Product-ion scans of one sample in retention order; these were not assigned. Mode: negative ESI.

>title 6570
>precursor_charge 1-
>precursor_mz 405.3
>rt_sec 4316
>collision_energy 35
#ProductMz	Height
292.9	0.03
310.9	0.40
312.1	0.03
329.3	0.06
343.4	0.31
361.2	0.53
371.2	0.04
372.2	0.02
387.3	0.03
389.3	1.00

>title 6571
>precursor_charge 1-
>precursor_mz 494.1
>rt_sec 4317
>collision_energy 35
#ProductMz	Height
269.0	0.03
410.0	0.03
425.3	0.04
447.8	0.16
450.0	0.02
452.6	0.04
455.2	0.17
456.3	1.00
457.3	0.45
458.3	0.71
475.2	0.08
476.3	0.15
479.3	0.05

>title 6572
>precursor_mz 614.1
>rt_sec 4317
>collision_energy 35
#ProductMz	Height
313.9	0.23
317.1	0.21
368.6	0.09
498.3	0.15
500.0	0.38
518.4	0.39
525.4	0.16
528.4	0.17
541.8	1.00
567.0	0.15
570.5	0.25
575.7	0.17
593.4	0.13
594.6	0.12
595.4	0.98
596.3	0.09
605.0	0.29

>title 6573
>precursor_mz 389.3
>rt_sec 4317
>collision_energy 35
#ProductMz	Height
135.0	0.03
143.0	0.03
145.1	0.02
149.1	0.04
157.1	0.03
163.1	0.06
177.1	0.02
187.2	0.06
205.1	0.05
212.7	0.02
219.2	0.03
227.2	0.08
233.3	0.03
242.9	0.05
247.2	0.06
253.2	0.04
261.2	0.08
275.3	0.04
284.9	0.02
289.3	0.12
292.9	0.17
293.5	0.06
301.2	0.05
303.2	0.11
329.2	0.03
335.3	0.03
343.2	0.29
344.9	0.09
350.9	0.03
353.2	0.10
354.3	0.02
361.2	0.05
369.1	0.03
371.2	1.00
372.6	0.26
373.7	0.09

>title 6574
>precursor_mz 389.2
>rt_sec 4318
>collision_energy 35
#ProductMz	Height
145.4	0.02
157.4	0.06
159.0	0.03
162.8	0.02
169.3	0.04
177.2	0.02
201.1	0.03
205.2	0.04
215.3	0.03
218.9	0.03
227.2	0.06
233.2	0.03
258.9	0.03
261.1	0.07
281.0	0.05
289.4	0.13
293.0	0.03
315.2	0.03
319.5	0.05
325.2	0.07
329.3	0.05
343.1	0.33
344.9	0.06
353.3	0.10
355.3	0.05
371.4	1.00
372.3	0.11
373.5	0.12

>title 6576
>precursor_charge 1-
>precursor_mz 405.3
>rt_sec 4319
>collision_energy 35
#ProductMz	Height
293.0	0.05
307.1	0.02
311.0	0.33
312.1	0.03
329.3	0.11
343.3	0.27
360.6	0.02
361.3	0.43
371.2	0.02
389.4	1.00

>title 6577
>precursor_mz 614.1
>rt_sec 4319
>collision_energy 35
#ProductMz	Height
246.9	0.31
311.1	0.32
371.5	0.16
375.2	0.61
451.5	0.71
455.5	0.17
457.6	0.17
467.2	0.10
469.8	0.22
497.8	0.99
501.0	0.22
513.7	0.91
516.1	0.14
517.7	0.13
520.7	0.07
522.4	0.13
533.5	0.09
540.4	0.22
542.4	0.58
545.8	0.07
553.2	0.75
567.7	0.32
568.5	0.18
578.2	0.28
582.2	0.10
587.1	0.26
595.3	0.28
596.4	1.00
598.0	0.37

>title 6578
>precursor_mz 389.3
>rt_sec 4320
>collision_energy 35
#ProductMz	Height
157.2	0.02
173.2	0.03
185.2	0.03
199.3	0.03
201.2	0.04
215.0	0.02
225.1	0.03
227.1	0.02
227.7	0.02
247.1	0.11
261.1	0.04
275.1	0.07
289.3	0.03
303.4	0.04
339.4	0.03
343.1	0.23
344.9	0.02
347.7	0.06
353.2	0.07
355.2	0.05
371.3	1.00
372.5	0.12
373.5	0.11
374.4	0.03
381.3	0.03

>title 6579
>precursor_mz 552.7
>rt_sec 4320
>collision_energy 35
#ProductMz	Height
166.7	0.05
187.0	0.05
203.9	0.18
219.9	0.12
221.9	0.94
386.1	0.02
405.2	0.02
454.1	0.07
456.2	1.00
457.2	0.21
460.3	0.04
466.1	0.02
478.2	0.12
484.8	0.05
506.4	0.13
507.3	0.11
508.4	0.05
514.2	0.07
516.1	0.38
517.5	0.05
532.7	0.04
533.9	0.04
534.6	0.12
535.2	0.03
537.5	0.04
538.2	0.03

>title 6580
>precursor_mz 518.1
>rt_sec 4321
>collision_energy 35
#ProductMz	Height
202.0	0.02
303.2	0.02
411.2	0.03
422.1	0.03
425.3	0.03
439.7	0.04
441.9	0.04
444.1	0.03
446.2	0.23
454.6	0.02
455.3	0.05
471.9	0.05
472.6	0.07
473.4	0.03
475.0	0.10
480.4	0.08
482.2	1.00
499.4	0.03
500.3	0.06
501.1	0.09

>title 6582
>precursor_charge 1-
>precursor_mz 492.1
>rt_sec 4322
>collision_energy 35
#ProductMz	Height
445.4	0.12
446.4	0.06
454.2	0.47
455.3	0.23
456.2	1.00

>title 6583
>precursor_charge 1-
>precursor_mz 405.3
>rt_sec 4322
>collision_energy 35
#ProductMz	Height
293.1	0.06
311.0	0.34
312.1	0.02
329.2	0.11
343.3	0.32
361.3	0.51
371.2	0.06
389.3	1.00
390.1	0.03

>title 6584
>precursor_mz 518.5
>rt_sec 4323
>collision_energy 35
#ProductMz	Height
251.9	0.03
298.3	0.02
336.3	0.03
427.3	0.03
444.1	0.07
446.4	0.20
447.2	0.04
450.8	0.02
455.2	0.09
464.1	0.03
472.1	0.14
475.5	0.03
480.2	0.05
481.5	0.06
482.2	1.00
483.0	0.11
497.1	0.06
500.3	0.06
501.0	0.06

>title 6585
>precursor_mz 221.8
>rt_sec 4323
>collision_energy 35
#ProductMz	Height
99.4	0.03
117.7	0.02
122.9	0.05
149.3	0.05
177.1	0.28
184.1	0.02
203.8	1.00
205.2	0.25

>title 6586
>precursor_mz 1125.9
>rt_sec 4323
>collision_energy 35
#ProductMz	Height
1063.5	0.16
1080.2	1.00
1081.2	0.42
1107.9	0.38

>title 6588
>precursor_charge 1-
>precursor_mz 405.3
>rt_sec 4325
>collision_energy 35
#ProductMz	Height
341.3	0.25
359.3	1.00
361.0	0.02
387.3	0.13

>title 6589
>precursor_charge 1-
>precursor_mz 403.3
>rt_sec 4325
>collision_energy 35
#ProductMz	Height
143.0	0.06
219.3	0.02
247.1	0.03
289.0	0.03
307.0	0.10
309.4	0.03
339.3	0.66
341.2	0.03
357.1	1.00
359.4	0.07
362.3	0.02
367.3	0.10
368.5	0.02
384.7	0.06
385.4	0.37
386.3	0.03
387.3	0.03

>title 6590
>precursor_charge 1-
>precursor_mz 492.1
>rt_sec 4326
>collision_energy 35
#ProductMz	Height
203.0	0.02
445.5	0.22
446.5	0.08
454.3	0.43
455.3	0.29
456.3	1.00
474.2	0.04

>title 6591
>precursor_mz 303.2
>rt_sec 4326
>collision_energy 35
#ProductMz	Height
285.2	1.00
287.3	0.02

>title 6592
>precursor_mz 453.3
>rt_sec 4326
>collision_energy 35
#ProductMz	Height
200.9	0.05
407.4	1.00
417.4	0.03
434.1	0.02
435.2	0.05
439.2	0.04

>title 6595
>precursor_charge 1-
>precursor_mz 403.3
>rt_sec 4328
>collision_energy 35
#ProductMz	Height
176.9	0.02
243.3	0.02
254.1	0.02
275.2	0.03
306.9	0.03
335.2	0.04
339.4	0.55
341.3	0.02
357.2	1.00
358.3	0.06
359.4	0.13
360.2	0.03
367.3	0.07
374.9	0.03
385.1	0.26
386.0	0.05
387.6	0.03
394.2	0.04

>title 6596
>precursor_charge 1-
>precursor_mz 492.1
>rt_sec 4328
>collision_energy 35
#ProductMz	Height
271.1	0.03
406.9	0.02
444.5	0.02
445.5	0.18
446.4	0.06
454.2	0.56
455.2	0.22
456.2	1.00
474.0	0.04

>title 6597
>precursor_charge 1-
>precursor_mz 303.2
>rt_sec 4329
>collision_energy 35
#ProductMz	Height
285.2	1.00
287.3	0.04

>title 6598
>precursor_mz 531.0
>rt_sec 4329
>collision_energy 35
#ProductMz	Height
169.0	0.12
201.0	0.05
201.9	0.10
209.0	0.06
218.9	0.09
230.1	0.12
231.0	0.06
260.2	0.09
281.2	0.07
282.2	0.08
284.1	0.06
312.0	0.07
331.0	0.31
343.1	0.14
380.0	0.07
381.0	0.65
411.5	0.19
423.7	0.05
425.1	0.08
428.5	0.09
434.3	0.15
435.2	0.09
440.4	0.06
446.8	0.06
459.2	0.17
461.8	0.05
462.5	0.06
479.4	0.06
485.2	0.22
485.9	1.00
486.9	0.23
487.6	0.07
494.3	0.51
512.8	0.56
513.6	0.12
514.2	0.18

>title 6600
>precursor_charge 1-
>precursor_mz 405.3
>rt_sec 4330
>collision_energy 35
#ProductMz	Height
341.4	0.35
359.3	1.00
387.3	0.06

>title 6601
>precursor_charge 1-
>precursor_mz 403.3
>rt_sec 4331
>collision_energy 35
#ProductMz	Height
175.1	0.03
208.2	0.02
307.0	0.08
319.3	0.02
321.3	0.03
329.4	0.03
339.3	0.91
357.2	1.00
359.5	0.05
367.4	0.04
383.1	0.08
385.1	0.15
399.1	0.06

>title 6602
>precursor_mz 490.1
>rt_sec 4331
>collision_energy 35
#ProductMz	Height
444.3	0.02
452.5	0.05
453.2	0.02
454.3	1.00
472.6	0.03

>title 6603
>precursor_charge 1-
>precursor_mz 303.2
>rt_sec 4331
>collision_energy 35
#ProductMz	Height
285.2	1.00
287.3	0.02

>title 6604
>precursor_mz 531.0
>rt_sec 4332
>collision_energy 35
#ProductMz	Height
156.0	0.13
169.1	0.48
185.0	0.06
202.0	0.10
219.2	0.14
230.0	0.09
277.0	0.07
280.9	0.15
293.1	0.07
294.3	0.06
316.0	0.12
320.0	0.06
331.1	0.78
346.1	0.12
362.3	0.10
364.3	0.20
368.6	0.21
372.5	0.12
380.3	0.14
381.1	1.00
407.4	0.06
434.2	0.35
435.2	0.08
438.0	0.33
456.3	0.13
463.1	0.33
467.6	0.09
485.2	0.11
486.3	0.56
487.0	0.27
492.4	0.27
494.2	0.55
495.4	0.22
498.2	0.23
512.5	0.26
516.3	0.06

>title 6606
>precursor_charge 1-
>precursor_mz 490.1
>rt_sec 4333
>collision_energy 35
#ProductMz	Height
417.5	0.02
444.5	0.03
452.2	0.07
454.3	1.00
471.3	0.03

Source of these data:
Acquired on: LTQ-FT (Thermo Fisher Scientific)
This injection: blank injection
Title: LC-MS analysis of parsley
Accession: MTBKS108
